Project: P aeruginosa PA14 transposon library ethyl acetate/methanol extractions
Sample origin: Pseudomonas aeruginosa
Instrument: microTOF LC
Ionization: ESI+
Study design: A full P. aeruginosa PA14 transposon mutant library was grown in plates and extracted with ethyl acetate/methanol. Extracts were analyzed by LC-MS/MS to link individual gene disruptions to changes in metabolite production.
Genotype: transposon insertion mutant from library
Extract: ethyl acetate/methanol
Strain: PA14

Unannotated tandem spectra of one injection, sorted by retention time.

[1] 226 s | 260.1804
116.0509,5  130.0653,5  146.0605,10  147.0689,19  158.0620,20  159.0701,100  160.0732,16  162.0559,33  172.0775,31  173.0815,7  175.0644,51  176.0707,11  184.0769,6  186.0923,41  187.0965,6  188.0707,11  198.0921,5  200.1070,6  214.1265,8  258.1509,7

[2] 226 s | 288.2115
129.0750,6  146.0238,8  147.0621,6  154.0613,6  156.0693,7  158.0623,6  159.0717,60  160.0705,20  162.0511,9  171.0631,7  172.0726,22  173.0792,7  175.0632,70  176.0688,26  177.0422,7  178.9049,6  183.0715,14  184.0783,36  185.0803,12  186.0780,30  188.0752,20  198.0938,28  200.0916,7  202.0923,8  212.1111,9  214.0898,7  225.1211,6  226.1168,16  255.0507,7  268.1734,6  270.1078,7  270.1913,88  271.1882,11  284.7573,6  285.2092,7  286.1812,100

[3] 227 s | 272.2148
92.0577,8  117.0792,7  119.0807,5  130.0672,7  136.9394,5  146.0898,5  158.0663,5  159.0696,100  160.0679,20  162.0558,8  168.0878,14  172.0747,45  173.0824,14  175.0697,19  184.0750,73  185.0848,42  186.0810,19  188.0820,7  198.0910,14  200.1038,15  202.0832,6  206.0713,7  212.1079,6  213.1117,6  214.1178,13  222.0998,5  228.1148,5  270.1860,76

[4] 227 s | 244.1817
131.0667,15  147.0699,26  158.0663,15  159.0690,100  160.0741,49  160.1405,15  161.0856,12  168.0764,12  172.0765,42  173.0792,12  175.0626,34  176.0688,10  184.0776,26  185.0784,25  186.0546,37  192.0715,10  198.0979,11  201.0878,12  213.0744,12  226.0497,9  242.1551,40

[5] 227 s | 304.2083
79.0562,11  111.0956,11  129.0750,11  132.0390,13  146.0621,11  155.0676,8  159.0691,35  160.0760,8  170.0986,10  174.0617,9  175.0594,26  176.0712,14  183.0549,9  184.0769,14  188.0733,18  197.0769,9  212.1079,10  214.0898,9  230.1118,11  262.1949,14  268.1734,9  284.1666,18  286.0469,5  286.1805,100  287.1850,13  288.1986,9  302.1820,8

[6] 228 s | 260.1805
144.0503,5  146.0624,5  147.0715,8  158.0600,15  159.0687,100  160.0739,8  162.0573,22  172.0767,19  173.0824,5  175.0656,42  176.0697,8  186.0915,35  187.0927,5  188.0715,6  200.1075,4  258.1505,4

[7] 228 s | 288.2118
89.0436,5  130.0617,6  147.0639,8  158.0569,7  159.0706,72  160.0751,15  162.0520,7  172.0767,19  174.0546,15  175.0598,15  184.0775,26  185.0808,11  186.0868,7  188.0735,12  189.0819,7  198.0904,34  199.0972,10  211.0325,5  212.1158,5  268.1691,4  270.1863,100  271.1924,20  273.1122,5  286.1818,47

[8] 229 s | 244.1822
116.0539,10  118.0675,6  130.0654,7  146.0514,8  147.0699,6  153.0661,6  159.0687,100  160.0760,8  161.0500,6  168.0847,10  172.0794,22  172.9642,7  173.0876,17  175.0647,49  177.0682,7  184.0826,7  186.0532,10  188.0727,22  197.1753,6  198.0983,6  206.0165,10  212.0801,6  213.0745,11  226.1264,12  242.1516,27

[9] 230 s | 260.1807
130.0682,8  146.0616,8  147.0686,10  158.0625,12  159.0693,100  160.0718,9  162.0567,26  172.0766,27  173.0832,7  175.0654,64  176.0689,12  183.0677,5  184.0770,9  186.0933,42  187.0960,5  188.0716,14  198.0909,12  200.1103,4  258.1505,8

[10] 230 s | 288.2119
132.0464,5  146.0632,5  147.0676,10  156.0853,12  158.0614,8  159.0696,100  160.0744,8  161.0800,7  162.0561,36  167.0780,5  171.0661,8  172.0774,13  174.0593,9  175.0628,62  183.0680,12  184.0762,30  185.0836,11  186.0749,7  189.0805,6  198.0926,35  199.0948,4  202.0850,5  212.1047,6  213.1200,4  240.1488,8  268.1630,7  270.1862,91  271.1895,31  272.1860,6  286.1801,76

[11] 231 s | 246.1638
70.0625,9  146.0668,8  147.0715,24  157.0902,7  159.0690,52  160.0708,30  163.0736,6  172.0745,14  173.0877,7  174.0618,8  175.0630,44  186.0621,15  188.0688,11  244.1689,100

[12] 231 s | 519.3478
168.0103,5  173.0824,7  198.0983,5  201.1240,6  215.1450,5  244.1657,11  251.1872,6  258.1526,34  259.1531,11  260.1665,100  261.1702,37  262.1640,6  270.2546,7  272.1673,5  352.7801,5  378.2816,5  481.1554,5

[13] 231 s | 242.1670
128.0705,8  129.0678,17  138.0680,13  159.0707,100  160.0791,15  172.0773,35  175.0639,30  184.0826,24  186.0558,37  200.0768,8  202.0833,12

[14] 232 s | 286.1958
91.0575,8  120.0494,9  123.1206,8  126.0587,8  146.0713,17  147.0733,20  156.0831,13  158.0616,18  159.0691,64  160.0730,13  161.0774,8  162.0577,22  168.0597,8  171.0786,9  172.0798,23  174.0600,17  175.0615,100  176.0673,20  177.0427,9  183.0729,47  184.0762,44  185.0849,23  186.0702,21  187.0626,10  188.0725,28  189.0710,8  198.0927,81  199.1002,14  201.0785,8  212.1200,11  226.1181,22  229.1555,8  254.1657,7  268.1690,8  270.1706,12  284.2037,17

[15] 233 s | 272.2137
130.0652,6  145.0539,8  147.0698,9  154.0592,5  158.0605,13  159.0686,100  160.0759,9  161.0855,4  162.0706,5  168.0810,14  172.0769,73  173.0791,10  174.0818,6  175.0643,17  175.1396,4  179.0839,5  184.0771,71  185.0829,30  186.0919,18  188.0749,19  189.0797,5  196.0800,5  198.0917,10  199.0952,7  200.0993,5  212.1034,5  226.1263,4  270.1865,87

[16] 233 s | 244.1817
98.9834,11  103.0509,8  130.0616,6  145.0670,9  146.0590,14  147.0543,6  158.0662,12  159.0702,100  160.0829,8  168.0763,6  169.0859,10  172.0824,30  173.0820,26  175.0676,14  176.1025,9  184.0727,48  185.0843,48  186.0559,50  187.0519,7  202.0917,10  242.1563,51

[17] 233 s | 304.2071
132.0462,10  133.0515,11  153.0860,16  158.0614,9  159.0670,15  160.0678,12  170.0902,11  172.0805,21  175.0637,11  176.0772,15  183.0683,12  186.0508,7  197.0857,8  198.0892,17  200.0676,9  214.0897,11  256.1715,7  270.1601,11  286.1820,100  287.1850,13  288.1877,8  302.1866,5

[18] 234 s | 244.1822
146.0601,8  158.0598,6  159.0699,100  160.0757,8  172.0783,19  173.0836,8  184.0800,13  185.0877,5  186.0580,14  200.0761,4  242.1529,17

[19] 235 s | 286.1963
84.0867,6  123.1207,7  130.0669,18  134.0608,6  146.0584,13  149.0553,6  157.0902,6  158.0648,26  159.0708,100  160.0740,17  162.0618,16  167.0698,7  168.0764,14  171.0903,6  172.0773,20  173.0877,12  175.0654,64  176.0661,22  177.0468,7  183.0679,18  184.0759,70  185.0835,35  186.0659,16  188.0713,21  191.0394,7  198.0927,28  199.0963,26  200.1039,7  210.0984,6  212.0964,9  213.1303,6  214.1161,11  227.1243,6  240.1388,14  242.1549,6  284.1735,6

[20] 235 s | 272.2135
130.0658,6  146.0591,10  158.0601,4  159.0702,100  160.0716,11  168.0811,17  172.0757,56  173.0824,5  174.0913,7  175.0633,26  176.0665,5  178.0620,4  183.0661,8  184.0791,50  185.0811,29  186.0871,12  187.0847,4  188.0707,7  198.0863,8  199.0936,6  213.1210,8  270.1859,99

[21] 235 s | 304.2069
146.0591,12  146.1207,6  158.0583,14  159.0738,17  166.0744,5  171.9742,7  172.0829,8  174.0533,6  175.0639,17  176.0604,6  177.0683,6  184.0826,8  186.0639,7  190.0364,6  198.0971,11  199.1043,5  212.1080,17  216.0996,5  219.0894,11  226.1264,8  245.1244,7  269.1660,7  286.1809,100  287.1958,24  301.1968,8  302.1830,7

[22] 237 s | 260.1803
146.0615,12  147.0677,17  158.0613,8  159.0701,57  160.0715,5  162.0579,20  172.0771,14  175.0653,100  176.0675,12  186.0913,21  188.0716,14  189.0766,5

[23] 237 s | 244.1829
131.0668,4  159.0700,100  160.0737,20  172.0771,47  173.0806,8  175.0656,18  186.0582,10

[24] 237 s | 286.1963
107.9409,9  109.1028,6  130.0661,14  142.0659,7  143.0704,7  144.0435,12  146.0672,16  147.0685,9  158.0639,10  159.0684,100  160.0778,19  161.0776,8  162.0569,29  172.0733,13  174.0525,34  174.8869,7  175.0643,67  176.0698,22  183.0669,20  184.0769,72  185.0839,12  186.0602,29  187.0546,10  188.0690,31  196.0761,11  198.0940,78  199.0987,24  202.0976,9  212.1150,10  213.1051,7  226.1195,15  240.1422,18  262.0919,7  268.1682,11  270.1917,7  284.1931,10

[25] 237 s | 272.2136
68.0132,4  130.0641,6  145.0477,4  159.0689,100  160.0696,12  168.0815,17  172.0770,39  173.0813,10  175.0647,22  184.0772,71  185.0824,32  186.0869,14  198.0962,14  214.1272,4  254.1559,4  256.1616,4  270.1892,70

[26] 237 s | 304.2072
130.0580,5  146.0591,11  158.0624,10  159.0684,27  160.0739,5  162.0617,5  172.0710,7  174.0534,7  175.0631,10  176.0681,7  184.0720,14  185.0883,6  185.9988,4  186.0577,4  188.0734,4  198.0948,15  215.0890,4  268.1675,4  286.1815,100  287.1874,11

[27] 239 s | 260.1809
130.0657,5  146.0622,9  147.0676,13  158.0623,10  159.0701,100  160.0720,8  162.0570,26  172.0779,23  173.0821,5  175.0654,67  176.0697,11  186.0918,36  188.0725,10

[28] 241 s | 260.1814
130.0657,5  144.0468,5  146.0604,7  147.0680,9  158.0611,12  159.0702,100  160.0723,8  162.0565,28  172.0775,24  173.0828,5  175.0652,46  176.0704,10  186.0922,39  187.0952,7  188.0715,9  200.1078,4

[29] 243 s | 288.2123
130.0616,5  146.0616,11  147.0708,13  156.0821,4  158.0612,15  159.0704,73  160.0761,13  162.0592,22  170.0839,4  172.0778,28  173.0875,10  174.0535,14  175.0642,55  176.0650,6  180.0747,6  183.0756,9  184.0795,24  185.0835,11  186.0642,34  188.0717,32  189.0764,6  198.0938,34  199.0994,7  201.0794,5  202.0879,6  203.0901,6  211.0972,6  212.1096,10  213.1090,4  214.1121,7  228.1428,6  240.1364,11  286.1822,100

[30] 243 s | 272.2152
130.0637,5  145.0516,6  147.0727,5  158.0615,10  159.0688,100  160.0721,10  161.0766,4  168.0815,8  172.0772,36  173.0833,9  175.0617,15  183.0703,6  184.0784,44  185.0842,26  186.0918,19  188.0680,6  199.0899,5  270.1866,80
